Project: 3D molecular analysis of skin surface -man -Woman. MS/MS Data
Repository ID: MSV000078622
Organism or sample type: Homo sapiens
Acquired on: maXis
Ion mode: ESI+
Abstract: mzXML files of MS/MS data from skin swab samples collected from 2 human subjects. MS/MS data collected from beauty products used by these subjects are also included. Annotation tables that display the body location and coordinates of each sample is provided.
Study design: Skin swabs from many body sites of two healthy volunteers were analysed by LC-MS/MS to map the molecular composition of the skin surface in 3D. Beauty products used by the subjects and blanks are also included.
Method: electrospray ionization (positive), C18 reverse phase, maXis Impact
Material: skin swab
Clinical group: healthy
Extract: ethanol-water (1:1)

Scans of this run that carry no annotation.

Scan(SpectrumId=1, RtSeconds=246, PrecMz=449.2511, mz_values=[449.251, 428.105, 434.168, 292.086, 179.006, 355.815, 243.141, 246.143, 265.105, 318.113], intensity_values=[1.00, 0.27, 0.25, 0.25, 0.23, 0.23, 0.22, 0.21, 0.21, 0.21])

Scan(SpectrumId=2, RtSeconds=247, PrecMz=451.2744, mz_values=[449.253, 449.215, 277.100, 239.851, 433.250, 391.204, 413.158, 127.084, 247.131, 303.081], intensity_values=[1.00, 0.45, 0.42, 0.38, 0.36, 0.34, 0.34, 0.34, 0.33, 0.33])

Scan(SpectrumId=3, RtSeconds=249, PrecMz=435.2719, mz_values=[310.022, 347.655, 339.176, 303.094, 167.072, 200.070, 224.081, 209.126, 392.078, 417.302], intensity_values=[1.00, 1.00, 0.91, 0.88, 0.82, 0.82, 0.82, 0.80, 0.79, 0.75])

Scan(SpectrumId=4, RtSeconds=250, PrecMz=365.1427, mz_values=[166.095, 363.178, 345.173, 153.049, 267.154, 193.096, 99.047, 160.856, 275.200, 300.963], intensity_values=[1.00, 0.92, 0.60, 0.51, 0.51, 0.50, 0.49, 0.46, 0.46, 0.46])

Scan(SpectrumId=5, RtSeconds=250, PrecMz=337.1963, mz_values=[337.196, 335.184, 321.166, 303.173, 245.066, 119.088, 335.134, 321.312, 304.332, 318.177], intensity_values=[1.00, 0.47, 0.27, 0.25, 0.23, 0.21, 0.21, 0.17, 0.17, 0.16])

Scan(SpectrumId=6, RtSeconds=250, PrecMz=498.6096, mz_values=[381.231, 173.057, 199.094, 209.016, 210.117, 351.850, 488.184, 495.308, 475.714, 490.249], intensity_values=[1.00, 0.98, 0.98, 0.96, 0.96, 0.96, 0.95, 0.95, 0.91, 0.91])

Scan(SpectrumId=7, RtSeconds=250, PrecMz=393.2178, mz_values=[391.205, 393.223, 372.107, 251.104, 143.084, 284.127, 207.144, 344.024, 159.076, 263.161], intensity_values=[1.00, 0.89, 0.43, 0.41, 0.40, 0.40, 0.38, 0.38, 0.37, 0.36])

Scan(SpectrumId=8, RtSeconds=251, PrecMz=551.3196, mz_values=[549.279, 549.171, 128.991, 551.319, 359.919, 323.178, 327.154, 268.053, 513.135, 249.147], intensity_values=[1.00, 0.65, 0.52, 0.47, 0.46, 0.45, 0.45, 0.44, 0.44, 0.44])

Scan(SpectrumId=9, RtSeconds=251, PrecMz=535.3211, mz_values=[535.319, 522.570, 533.261, 518.600, 533.629, 351.137, 185.118, 532.281, 351.174, 532.751], intensity_values=[1.00, 0.50, 0.49, 0.43, 0.43, 0.41, 0.40, 0.38, 0.38, 0.38])

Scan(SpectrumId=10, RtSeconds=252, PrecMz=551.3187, mz_values=[551.316, 307.151, 504.515, 232.097, 442.028, 529.174, 532.154, 535.287, 435.068, 265.136], intensity_values=[1.00, 0.70, 0.52, 0.50, 0.50, 0.47, 0.44, 0.44, 0.43, 0.43])

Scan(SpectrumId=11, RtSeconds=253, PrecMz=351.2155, mz_values=[351.213, 349.199, 331.184, 250.001, 256.714, 208.835, 165.082, 277.178, 317.240, 185.137], intensity_values=[1.00, 0.26, 0.04, 0.04, 0.04, 0.04, 0.04, 0.04, 0.04, 0.03])

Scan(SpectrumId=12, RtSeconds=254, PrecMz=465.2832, mz_values=[230.112, 386.233, 448.247, 161.090, 426.175, 190.129, 317.102, 391.240, 179.070, 236.171], intensity_values=[1.00, 0.93, 0.85, 0.83, 0.83, 0.81, 0.81, 0.81, 0.80, 0.80])

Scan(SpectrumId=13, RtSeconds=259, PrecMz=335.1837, mz_values=[335.182, 135.053, 316.295, 149.062, 333.202, 225.111, 330.196, 161.101, 254.220, 332.740], intensity_values=[1.00, 0.13, 0.13, 0.13, 0.13, 0.12, 0.12, 0.12, 0.12, 0.11])

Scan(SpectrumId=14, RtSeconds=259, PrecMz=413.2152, mz_values=[413.214, 369.115, 285.794, 319.862, 282.901, 379.208, 297.170, 212.994, 411.229, 309.167], intensity_values=[1.00, 0.29, 0.26, 0.26, 0.24, 0.24, 0.24, 0.22, 0.22, 0.22])

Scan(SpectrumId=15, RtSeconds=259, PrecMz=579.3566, mz_values=[579.353, 577.327, 251.180, 556.312, 345.188, 243.154, 391.142, 195.800, 365.151, 307.193], intensity_values=[1.00, 0.84, 0.68, 0.63, 0.58, 0.57, 0.57, 0.56, 0.53, 0.52])

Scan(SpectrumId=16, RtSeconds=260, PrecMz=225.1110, mz_values=[225.108, 182.079, 207.144, 221.111, 191.143, 147.078, 101.946, 176.998], intensity_values=[1.00, 0.18, 0.18, 0.15, 0.14, 0.12, 0.11, 0.10])

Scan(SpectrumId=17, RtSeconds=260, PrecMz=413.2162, mz_values=[413.220, 372.099, 181.049, 127.114, 152.046, 175.144, 400.212, 282.094, 314.188, 267.128], intensity_values=[1.00, 0.27, 0.27, 0.26, 0.25, 0.24, 0.22, 0.21, 0.21, 0.21])

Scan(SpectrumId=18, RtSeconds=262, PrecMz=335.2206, mz_values=[333.200, 290.154, 307.217, 277.168, 237.102, 168.952, 217.060, 159.118, 219.073, 139.105], intensity_values=[1.00, 0.46, 0.45, 0.44, 0.40, 0.39, 0.39, 0.38, 0.38, 0.36])

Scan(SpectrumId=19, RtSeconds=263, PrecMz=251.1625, mz_values=[251.160, 249.141, 133.851, 233.156, 191.867, 205.189, 154.018, 175.110, 177.091, 191.104], intensity_values=[1.00, 0.06, 0.06, 0.05, 0.05, 0.05, 0.04, 0.04, 0.04, 0.04])

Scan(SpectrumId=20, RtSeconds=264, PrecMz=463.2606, mz_values=[461.230, 463.262, 445.250, 261.099, 233.078, 251.132, 183.101, 247.165, 267.955, 335.177], intensity_values=[1.00, 0.61, 0.50, 0.48, 0.44, 0.42, 0.40, 0.36, 0.36, 0.36])

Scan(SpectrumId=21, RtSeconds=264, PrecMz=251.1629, mz_values=[251.163, 233.153, 233.120, 167.924, 212.980, 249.136, 249.225, 208.185, 224.945, 235.170], intensity_values=[1.00, 0.14, 0.12, 0.11, 0.11, 0.11, 0.11, 0.11, 0.10, 0.10])

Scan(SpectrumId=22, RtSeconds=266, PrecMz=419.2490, mz_values=[239.123, 336.089, 364.137, 227.130, 261.115, 402.114, 167.069, 131.049, 283.152, 403.268], intensity_values=[1.00, 0.97, 0.90, 0.89, 0.69, 0.67, 0.65, 0.62, 0.62, 0.62])

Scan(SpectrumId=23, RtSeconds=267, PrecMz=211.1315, mz_values=[211.130, 209.115, 149.062, 175.158, 179.088, 125.092, 195.129, 150.064, 139.108, 195.148], intensity_values=[1.00, 0.27, 0.23, 0.20, 0.20, 0.18, 0.17, 0.17, 0.16, 0.16])

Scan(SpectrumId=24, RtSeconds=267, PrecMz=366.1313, mz_values=[347.180, 194.870, 136.084, 307.095, 363.201, 364.285, 311.133, 324.998, 99.046, 364.231], intensity_values=[1.00, 0.66, 0.63, 0.63, 0.59, 0.59, 0.58, 0.58, 0.56, 0.55])

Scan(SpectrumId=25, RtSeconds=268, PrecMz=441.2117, mz_values=[441.206, 439.247, 211.105, 150.069, 355.056, 267.118, 407.263, 261.066, 399.731, 198.166], intensity_values=[1.00, 0.24, 0.23, 0.20, 0.18, 0.16, 0.16, 0.15, 0.15, 0.15])

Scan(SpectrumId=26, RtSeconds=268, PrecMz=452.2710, mz_values=[336.188, 450.262, 261.108, 335.186, 449.256, 151.129, 251.117, 183.848, 228.187, 343.780], intensity_values=[1.00, 0.95, 0.79, 0.69, 0.68, 0.65, 0.63, 0.62, 0.62, 0.62])

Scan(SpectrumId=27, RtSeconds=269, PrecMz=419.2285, mz_values=[401.215, 245.134, 111.076, 231.123, 213.113, 227.125, 157.089, 234.166, 402.220, 125.091], intensity_values=[1.00, 0.57, 0.44, 0.39, 0.38, 0.38, 0.30, 0.28, 0.28, 0.27])

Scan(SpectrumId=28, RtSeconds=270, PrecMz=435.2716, mz_values=[401.288, 433.250, 293.005, 99.048, 415.169, 367.205, 192.137, 417.264, 334.903, 275.164], intensity_values=[1.00, 0.92, 0.79, 0.75, 0.74, 0.67, 0.66, 0.66, 0.64, 0.62])

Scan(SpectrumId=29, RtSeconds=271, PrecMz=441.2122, mz_values=[441.207, 323.650, 379.204, 208.987, 425.160, 387.219, 223.276, 387.160, 257.141, 334.659], intensity_values=[1.00, 0.22, 0.22, 0.22, 0.20, 0.20, 0.19, 0.19, 0.19, 0.19])

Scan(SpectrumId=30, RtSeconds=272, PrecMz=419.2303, mz_values=[401.215, 245.137, 227.127, 402.222, 231.119, 232.126, 383.213, 384.210, 223.064, 213.111], intensity_values=[1.00, 0.45, 0.43, 0.37, 0.27, 0.24, 0.19, 0.19, 0.17, 0.17])

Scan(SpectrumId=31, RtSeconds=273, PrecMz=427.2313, mz_values=[427.230, 261.115, 258.318, 310.215, 257.117, 356.037, 361.208, 160.924, 373.253, 375.324], intensity_values=[1.00, 0.10, 0.08, 0.08, 0.08, 0.08, 0.08, 0.08, 0.08, 0.08])

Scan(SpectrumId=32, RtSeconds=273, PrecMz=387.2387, mz_values=[199.072, 184.042, 121.100, 179.068, 324.098, 97.064, 131.093, 252.074, 241.138, 276.206], intensity_values=[1.00, 0.91, 0.86, 0.83, 0.80, 0.72, 0.72, 0.72, 0.69, 0.69])

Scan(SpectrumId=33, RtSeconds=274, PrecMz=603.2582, mz_values=[365.138, 366.141, 261.110, 571.213, 366.182, 506.346, 411.242, 203.117, 262.115, 474.357], intensity_values=[1.00, 0.26, 0.23, 0.18, 0.17, 0.17, 0.17, 0.16, 0.16, 0.16])

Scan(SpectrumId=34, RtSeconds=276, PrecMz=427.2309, mz_values=[427.228, 425.246, 139.037, 177.165, 373.164, 171.117, 245.136, 410.281, 425.213, 313.007], intensity_values=[1.00, 0.14, 0.09, 0.09, 0.08, 0.08, 0.08, 0.07, 0.07, 0.07])

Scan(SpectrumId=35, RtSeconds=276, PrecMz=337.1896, mz_values=[335.152, 335.218, 168.924, 252.247, 319.161, 322.795, 335.181, 290.157, 241.165, 224.972], intensity_values=[1.00, 0.93, 0.77, 0.74, 0.72, 0.70, 0.68, 0.64, 0.58, 0.57])

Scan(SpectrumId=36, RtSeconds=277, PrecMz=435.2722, mz_values=[435.271, 433.256, 433.228, 335.188, 353.222, 153.057, 369.085, 349.219, 151.083, 143.101], intensity_values=[1.00, 0.61, 0.47, 0.19, 0.19, 0.18, 0.17, 0.16, 0.16, 0.15])

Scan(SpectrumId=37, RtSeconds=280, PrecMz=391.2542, mz_values=[373.259, 243.142, 345.133, 389.189, 173.075, 249.722, 215.010, 249.062, 350.172, 381.197], intensity_values=[1.00, 0.87, 0.85, 0.85, 0.84, 0.82, 0.79, 0.79, 0.77, 0.77])

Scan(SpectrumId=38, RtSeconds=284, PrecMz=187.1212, mz_values=[141.089, 146.059, 174.079, 114.957, 169.081, 143.957], intensity_values=[1.00, 0.98, 0.90, 0.78, 0.73, 0.69])

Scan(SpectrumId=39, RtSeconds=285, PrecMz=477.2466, mz_values=[475.280, 475.215, 319.193, 450.171, 145.062, 267.134, 340.144, 462.172, 362.146, 218.164], intensity_values=[1.00, 0.62, 0.50, 0.50, 0.43, 0.42, 0.42, 0.42, 0.41, 0.40])

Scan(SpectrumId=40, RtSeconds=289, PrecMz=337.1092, mz_values=[335.180, 335.213, 121.042, 191.184, 236.129, 319.236, 326.406, 169.081, 306.144, 142.012], intensity_values=[1.00, 0.95, 0.78, 0.61, 0.61, 0.56, 0.55, 0.53, 0.52, 0.49])

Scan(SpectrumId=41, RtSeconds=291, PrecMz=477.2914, mz_values=[475.259, 250.179, 477.288, 191.110, 322.155, 109.063, 348.215, 121.968, 162.143, 297.080], intensity_values=[1.00, 0.73, 0.71, 0.50, 0.49, 0.47, 0.44, 0.43, 0.39, 0.38])

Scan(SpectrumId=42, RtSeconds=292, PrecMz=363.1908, mz_values=[361.159, 253.038, 299.125, 277.145, 155.114, 251.129, 345.305, 361.193, 213.221, 249.139], intensity_values=[1.00, 0.80, 0.76, 0.66, 0.64, 0.59, 0.59, 0.59, 0.58, 0.58])

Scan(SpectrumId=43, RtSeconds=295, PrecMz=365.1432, mz_values=[342.847, 132.993, 87.898, 181.051, 135.039, 167.069, 101.941, 346.086, 359.722, 323.234], intensity_values=[1.00, 0.88, 0.84, 0.84, 0.76, 0.76, 0.73, 0.72, 0.66, 0.63])

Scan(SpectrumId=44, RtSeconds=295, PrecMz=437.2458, mz_values=[435.269, 435.213, 434.248, 224.098, 380.205, 109.952, 203.073, 359.216, 435.333, 250.171], intensity_values=[1.00, 0.64, 0.52, 0.33, 0.32, 0.30, 0.30, 0.30, 0.28, 0.28])

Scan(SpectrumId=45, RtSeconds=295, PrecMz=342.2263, mz_values=[226.215, 163.073, 88.924, 138.824, 205.121, 247.095, 299.263, 171.101, 164.076, 291.185], intensity_values=[1.00, 0.65, 0.50, 0.45, 0.44, 0.38, 0.32, 0.31, 0.30, 0.30])

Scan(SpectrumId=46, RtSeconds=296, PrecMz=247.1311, mz_values=[247.128, 211.136, 196.089, 230.861, 245.102, 112.083, 205.977, 135.053, 136.061, 241.041], intensity_values=[1.00, 0.26, 0.23, 0.21, 0.21, 0.18, 0.17, 0.17, 0.16, 0.15])

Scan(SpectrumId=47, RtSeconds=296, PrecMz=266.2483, mz_values=[142.086, 224.107, 264.231, 102.848, 151.107, 139.112, 169.081, 236.230, 247.089, 161.088], intensity_values=[1.00, 0.85, 0.85, 0.83, 0.83, 0.73, 0.73, 0.68, 0.65, 0.63])

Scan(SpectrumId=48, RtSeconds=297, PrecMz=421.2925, mz_values=[419.234, 419.275, 421.290, 400.192, 334.747, 405.221, 295.186, 159.071, 283.161, 298.045], intensity_values=[1.00, 0.71, 0.54, 0.42, 0.38, 0.35, 0.34, 0.33, 0.33, 0.33])

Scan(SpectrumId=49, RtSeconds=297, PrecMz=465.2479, mz_values=[465.248, 463.263, 294.178, 454.238, 451.274, 374.818, 359.141, 368.808, 428.253, 229.065], intensity_values=[1.00, 0.50, 0.32, 0.26, 0.24, 0.23, 0.22, 0.22, 0.22, 0.21])

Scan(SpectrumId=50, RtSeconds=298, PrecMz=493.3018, mz_values=[491.288, 491.238, 392.217, 383.079, 169.061, 249.070, 378.016, 393.215, 187.149, 289.209], intensity_values=[1.00, 0.49, 0.45, 0.44, 0.38, 0.34, 0.33, 0.33, 0.32, 0.32])

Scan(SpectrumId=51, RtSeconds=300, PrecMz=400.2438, mz_values=[318.148, 398.167, 157.104, 109.105, 143.084, 205.109, 343.175, 179.112, 331.195, 370.703], intensity_values=[1.00, 0.90, 0.87, 0.83, 0.81, 0.80, 0.78, 0.77, 0.72, 0.72])

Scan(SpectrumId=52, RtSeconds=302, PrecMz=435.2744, mz_values=[433.255, 104.946, 208.145, 241.153, 308.195, 124.079, 355.248, 373.234, 249.146, 384.171], intensity_values=[1.00, 0.35, 0.32, 0.31, 0.31, 0.27, 0.27, 0.26, 0.25, 0.25])

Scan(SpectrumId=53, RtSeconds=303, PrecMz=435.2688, mz_values=[435.267, 433.257, 125.054, 247.174, 369.160, 317.173, 187.899, 154.097, 355.326, 402.689], intensity_values=[1.00, 0.55, 0.41, 0.37, 0.37, 0.36, 0.35, 0.34, 0.31, 0.31])

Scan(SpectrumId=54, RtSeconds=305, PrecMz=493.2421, mz_values=[493.249, 491.261, 491.297, 260.141, 431.150, 199.103, 259.141, 312.195, 373.130, 470.688], intensity_values=[1.00, 0.36, 0.21, 0.15, 0.15, 0.14, 0.14, 0.14, 0.14, 0.14])

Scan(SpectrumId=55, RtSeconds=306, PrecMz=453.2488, mz_values=[453.248, 451.268, 263.142, 435.247, 110.971, 450.273, 275.210, 451.309, 335.192, 435.322], intensity_values=[1.00, 0.35, 0.27, 0.25, 0.25, 0.25, 0.24, 0.24, 0.22, 0.21])

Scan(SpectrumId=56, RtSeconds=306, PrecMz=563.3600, mz_values=[561.344, 543.287, 563.354, 92.949, 462.857, 538.187, 131.077, 237.106, 123.043, 386.202], intensity_values=[1.00, 0.45, 0.44, 0.40, 0.39, 0.36, 0.36, 0.35, 0.34, 0.34])

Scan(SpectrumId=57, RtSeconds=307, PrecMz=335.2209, mz_values=[335.218, 333.206, 319.189, 141.018, 305.148, 293.967, 142.079, 82.979, 317.199, 195.101], intensity_values=[1.00, 0.29, 0.22, 0.21, 0.20, 0.18, 0.18, 0.17, 0.16, 0.16])

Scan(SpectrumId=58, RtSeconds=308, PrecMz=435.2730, mz_values=[435.268, 284.207, 433.225, 319.154, 77.931, 107.081, 245.076, 415.255, 294.066, 418.241], intensity_values=[1.00, 0.23, 0.22, 0.20, 0.20, 0.20, 0.20, 0.20, 0.18, 0.18])

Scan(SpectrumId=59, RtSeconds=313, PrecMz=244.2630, mz_values=[244.259, 135.050, 214.120, 162.209, 208.183, 119.081, 180.953, 111.072, 149.003, 207.153], intensity_values=[1.00, 0.19, 0.13, 0.13, 0.12, 0.12, 0.11, 0.10, 0.10, 0.08])

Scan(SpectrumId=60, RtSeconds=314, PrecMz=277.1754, mz_values=[277.177, 196.089, 195.101, 237.109, 271.787, 231.203, 257.241], intensity_values=[1.00, 0.38, 0.28, 0.26, 0.26, 0.19, 0.18])

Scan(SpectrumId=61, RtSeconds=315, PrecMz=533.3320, mz_values=[357.198, 531.298, 530.627, 343.183, 420.239, 343.102, 457.920, 514.196, 486.585, 277.149], intensity_values=[1.00, 0.98, 0.93, 0.92, 0.85, 0.80, 0.80, 0.78, 0.77, 0.75])

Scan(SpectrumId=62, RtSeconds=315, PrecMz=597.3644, mz_values=[597.356, 594.334, 482.275, 595.339, 130.069, 507.336, 337.930, 585.982, 588.254, 256.099], intensity_values=[1.00, 0.54, 0.52, 0.48, 0.47, 0.42, 0.40, 0.40, 0.38, 0.37])

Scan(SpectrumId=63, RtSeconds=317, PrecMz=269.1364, mz_values=[269.135, 267.158, 179.990, 181.129, 209.197, 249.127, 228.100, 235.197, 177.065, 175.158], intensity_values=[1.00, 0.21, 0.19, 0.18, 0.18, 0.18, 0.17, 0.17, 0.16, 0.15])

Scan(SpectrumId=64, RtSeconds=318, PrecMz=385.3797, mz_values=[385.378, 233.001, 250.152, 276.099, 95.093, 375.162, 323.378, 340.344, 379.167, 122.091], intensity_values=[1.00, 0.38, 0.33, 0.33, 0.32, 0.32, 0.30, 0.30, 0.30, 0.28])

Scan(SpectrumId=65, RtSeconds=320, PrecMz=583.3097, mz_values=[583.308, 581.342, 581.326, 93.066, 213.122, 367.216, 413.203, 211.154, 227.132, 122.063], intensity_values=[1.00, 0.26, 0.23, 0.21, 0.20, 0.20, 0.19, 0.18, 0.18, 0.18])

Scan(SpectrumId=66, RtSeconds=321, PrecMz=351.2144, mz_values=[351.211, 349.195, 222.088, 157.099, 126.071, 128.963, 240.112, 198.017, 303.108, 102.046], intensity_values=[1.00, 0.43, 0.35, 0.34, 0.32, 0.32, 0.32, 0.30, 0.27, 0.26])

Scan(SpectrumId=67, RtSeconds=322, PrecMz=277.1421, mz_values=[277.142, 268.251, 156.110, 169.079, 236.946, 161.095, 195.140, 165.091, 275.200, 235.127], intensity_values=[1.00, 0.09, 0.08, 0.08, 0.08, 0.08, 0.07, 0.07, 0.07, 0.07])

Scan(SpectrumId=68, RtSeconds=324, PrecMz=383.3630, mz_values=[383.358, 338.303, 339.305, 277.089, 226.239, 269.165, 360.187, 364.225, 322.316, 366.218], intensity_values=[1.00, 0.73, 0.58, 0.49, 0.38, 0.36, 0.36, 0.36, 0.35, 0.35])

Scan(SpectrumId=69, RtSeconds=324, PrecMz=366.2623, mz_values=[364.264, 207.133, 347.217, 229.077, 310.162, 333.914, 139.108, 106.066, 341.246, 107.083], intensity_values=[1.00, 0.96, 0.92, 0.90, 0.90, 0.88, 0.84, 0.80, 0.80, 0.78])

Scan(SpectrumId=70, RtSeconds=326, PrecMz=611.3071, mz_values=[611.303, 347.187, 382.740, 211.131, 570.052, 369.099, 256.176, 358.994, 499.378, 393.251], intensity_values=[1.00, 0.10, 0.10, 0.09, 0.09, 0.08, 0.08, 0.08, 0.08, 0.07])

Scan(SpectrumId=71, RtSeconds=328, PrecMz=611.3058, mz_values=[611.300, 219.003, 590.830, 609.402, 125.096, 202.167, 107.046, 124.934, 223.131, 525.003], intensity_values=[1.00, 0.31, 0.31, 0.31, 0.26, 0.26, 0.24, 0.24, 0.24, 0.24])

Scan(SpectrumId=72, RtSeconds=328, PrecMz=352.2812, mz_values=[341.162, 239.155, 303.171, 350.206, 320.169, 346.650, 130.076, 243.083, 310.275, 335.258], intensity_values=[1.00, 0.91, 0.91, 0.91, 0.86, 0.86, 0.84, 0.84, 0.84, 0.75])

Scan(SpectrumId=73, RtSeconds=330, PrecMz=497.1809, mz_values=[497.176, 495.286, 495.294, 400.239, 249.174, 299.197, 199.172, 400.662, 428.693, 157.828], intensity_values=[1.00, 0.16, 0.12, 0.11, 0.10, 0.10, 0.10, 0.10, 0.10, 0.09])

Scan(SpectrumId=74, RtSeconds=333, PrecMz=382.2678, mz_values=[322.314, 338.304, 297.904, 379.220, 124.083, 157.081, 376.921, 176.966, 153.120, 227.108], intensity_values=[1.00, 0.95, 0.71, 0.61, 0.59, 0.55, 0.55, 0.54, 0.48, 0.45])

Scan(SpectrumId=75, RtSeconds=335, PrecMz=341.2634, mz_values=[163.070, 339.239, 341.262, 105.035, 339.270, 281.175, 141.048, 323.263, 280.165, 164.076], intensity_values=[1.00, 0.73, 0.51, 0.50, 0.43, 0.35, 0.34, 0.34, 0.32, 0.31])

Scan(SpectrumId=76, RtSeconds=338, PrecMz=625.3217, mz_values=[105.072, 251.195, 437.210, 437.242, 228.124, 503.246, 578.140, 606.333, 217.066, 315.202], intensity_values=[1.00, 0.72, 0.68, 0.65, 0.64, 0.63, 0.63, 0.61, 0.60, 0.60])

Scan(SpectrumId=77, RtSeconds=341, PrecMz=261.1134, mz_values=[261.112, 139.068, 259.131, 222.184, 225.020, 257.816, 220.020, 259.169, 107.869, 257.030], intensity_values=[1.00, 0.33, 0.33, 0.31, 0.29, 0.20, 0.18, 0.18, 0.14, 0.07])

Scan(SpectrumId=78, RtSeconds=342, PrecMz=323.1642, mz_values=[321.109, 259.173, 323.162, 151.075, 262.113, 177.094, 151.054, 303.281, 172.079, 321.204], intensity_values=[1.00, 0.59, 0.42, 0.41, 0.40, 0.39, 0.37, 0.37, 0.35, 0.35])

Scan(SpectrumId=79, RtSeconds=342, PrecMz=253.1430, mz_values=[253.144, 161.088, 237.854, 251.177, 152.941, 251.101], intensity_values=[1.00, 0.41, 0.33, 0.31, 0.27, 0.16])

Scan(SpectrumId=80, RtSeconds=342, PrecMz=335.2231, mz_values=[335.220, 222.175, 232.282, 317.021, 328.398, 333.196, 239.130, 223.167, 269.855, 333.156], intensity_values=[1.00, 0.49, 0.49, 0.45, 0.38, 0.33, 0.32, 0.32, 0.31, 0.28])

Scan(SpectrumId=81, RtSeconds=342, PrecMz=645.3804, mz_values=[643.382, 620.115, 627.961, 303.125, 533.258, 161.091, 326.298, 332.849, 509.729, 581.350], intensity_values=[1.00, 0.67, 0.65, 0.63, 0.63, 0.60, 0.59, 0.59, 0.58, 0.58])

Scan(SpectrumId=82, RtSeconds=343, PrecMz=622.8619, mz_values=[622.853, 277.159, 456.269, 431.241, 478.314, 620.348, 321.117, 366.296, 466.036, 225.110], intensity_values=[1.00, 0.70, 0.62, 0.58, 0.58, 0.57, 0.56, 0.56, 0.56, 0.54])

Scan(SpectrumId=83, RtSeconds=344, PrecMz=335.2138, mz_values=[335.217, 333.159, 326.172, 333.205, 242.924, 242.868, 333.107, 104.016, 277.221, 285.242], intensity_values=[1.00, 0.15, 0.13, 0.13, 0.12, 0.12, 0.12, 0.11, 0.11, 0.11])

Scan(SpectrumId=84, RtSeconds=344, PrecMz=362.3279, mz_values=[269.116, 180.947, 345.339, 247.136, 135.067, 133.096, 184.791, 283.088, 326.942, 343.419], intensity_values=[1.00, 0.86, 0.80, 0.69, 0.61, 0.59, 0.59, 0.59, 0.59, 0.56])

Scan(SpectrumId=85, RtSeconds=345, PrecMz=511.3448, mz_values=[439.658, 357.174, 456.234, 249.164, 230.949, 494.302, 158.822, 291.083, 204.141, 400.291], intensity_values=[1.00, 0.95, 0.88, 0.78, 0.77, 0.75, 0.69, 0.69, 0.67, 0.64])

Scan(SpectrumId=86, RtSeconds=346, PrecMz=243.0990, mz_values=[243.097, 229.774, 197.186, 241.171, 150.091, 199.980, 206.248, 201.226], intensity_values=[1.00, 0.60, 0.59, 0.54, 0.52, 0.52, 0.48, 0.38])

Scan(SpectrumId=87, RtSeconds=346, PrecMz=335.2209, mz_values=[335.219, 333.319, 129.072, 234.099, 221.105, 297.294, 291.162, 171.137, 170.992, 275.187], intensity_values=[1.00, 0.25, 0.24, 0.22, 0.22, 0.18, 0.17, 0.17, 0.16, 0.16])

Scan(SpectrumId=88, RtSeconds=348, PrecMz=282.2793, mz_values=[282.276, 264.263, 265.283, 136.026, 168.973, 266.286, 207.210, 252.263, 265.909, 259.843], intensity_values=[1.00, 0.13, 0.11, 0.11, 0.11, 0.09, 0.09, 0.09, 0.08, 0.07])

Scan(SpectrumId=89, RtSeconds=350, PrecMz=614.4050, mz_values=[282.279, 300.286, 301.291, 599.350, 447.291, 460.210, 220.129, 346.331, 193.046, 267.170], intensity_values=[1.00, 0.65, 0.24, 0.21, 0.18, 0.18, 0.18, 0.17, 0.17, 0.17])

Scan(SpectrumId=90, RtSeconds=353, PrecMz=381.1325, mz_values=[381.129, 379.243, 311.120, 320.272, 227.127, 339.080, 123.054, 189.096, 219.014, 346.246], intensity_values=[1.00, 0.19, 0.07, 0.06, 0.06, 0.05, 0.05, 0.05, 0.04, 0.04])

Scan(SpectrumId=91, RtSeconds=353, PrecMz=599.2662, mz_values=[338.276, 291.159, 227.139, 289.135, 109.101, 190.121, 255.129, 257.199, 311.128, 404.212], intensity_values=[1.00, 0.78, 0.71, 0.69, 0.68, 0.66, 0.66, 0.66, 0.66, 0.65])

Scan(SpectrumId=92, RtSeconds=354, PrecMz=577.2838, mz_values=[311.127, 337.099, 312.131, 261.099, 200.143, 267.105, 97.101, 338.102, 220.901, 276.294], intensity_values=[1.00, 0.53, 0.27, 0.25, 0.19, 0.19, 0.19, 0.17, 0.16, 0.16])

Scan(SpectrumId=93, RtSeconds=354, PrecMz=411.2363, mz_values=[409.197, 411.239, 302.311, 289.182, 295.098, 355.286, 119.084, 317.145, 389.204, 212.188], intensity_values=[1.00, 0.73, 0.27, 0.25, 0.25, 0.25, 0.24, 0.24, 0.23, 0.23])

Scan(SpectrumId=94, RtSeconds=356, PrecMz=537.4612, mz_values=[280.222, 281.226, 198.104, 243.117, 97.103, 271.935, 309.265, 138.114, 201.164, 227.124], intensity_values=[1.00, 0.45, 0.25, 0.22, 0.20, 0.20, 0.19, 0.18, 0.18, 0.18])

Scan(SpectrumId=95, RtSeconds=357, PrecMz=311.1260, mz_values=[142.938, 277.212, 309.121, 123.079, 280.129, 126.064, 267.916, 294.210, 193.033, 290.884], intensity_values=[1.00, 0.72, 0.45, 0.43, 0.43, 0.38, 0.34, 0.34, 0.32, 0.31])

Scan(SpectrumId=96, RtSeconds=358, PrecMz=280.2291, mz_values=[236.282, 258.894, 142.015, 109.103, 111.980, 263.197, 228.027, 148.120, 213.925, 262.190], intensity_values=[1.00, 0.92, 0.88, 0.85, 0.85, 0.79, 0.73, 0.67, 0.67, 0.54])

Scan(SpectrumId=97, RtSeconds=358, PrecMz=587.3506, mz_values=[337.103, 399.235, 587.347, 585.357, 109.099, 339.104, 549.334, 97.103, 139.084, 534.310], intensity_values=[1.00, 0.95, 0.95, 0.92, 0.76, 0.73, 0.70, 0.69, 0.66, 0.66])

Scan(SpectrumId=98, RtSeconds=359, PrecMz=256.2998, mz_values=[256.298, 239.154, 163.153, 223.107, 216.155, 214.922, 130.055, 200.197, 168.944, 219.144], intensity_values=[1.00, 0.12, 0.10, 0.10, 0.09, 0.09, 0.08, 0.08, 0.08, 0.08])

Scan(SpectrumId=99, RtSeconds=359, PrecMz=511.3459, mz_values=[467.248, 184.077, 189.112, 509.300, 509.316, 481.195, 265.044, 349.200, 371.209, 454.218], intensity_values=[1.00, 0.79, 0.70, 0.70, 0.61, 0.60, 0.58, 0.57, 0.56, 0.56])

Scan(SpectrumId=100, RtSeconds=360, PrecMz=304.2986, mz_values=[304.299, 284.291, 302.300, 85.006, 151.112, 263.194, 231.119, 193.077, 271.181, 248.133], intensity_values=[1.00, 0.21, 0.12, 0.09, 0.09, 0.07, 0.07, 0.07, 0.07, 0.07])
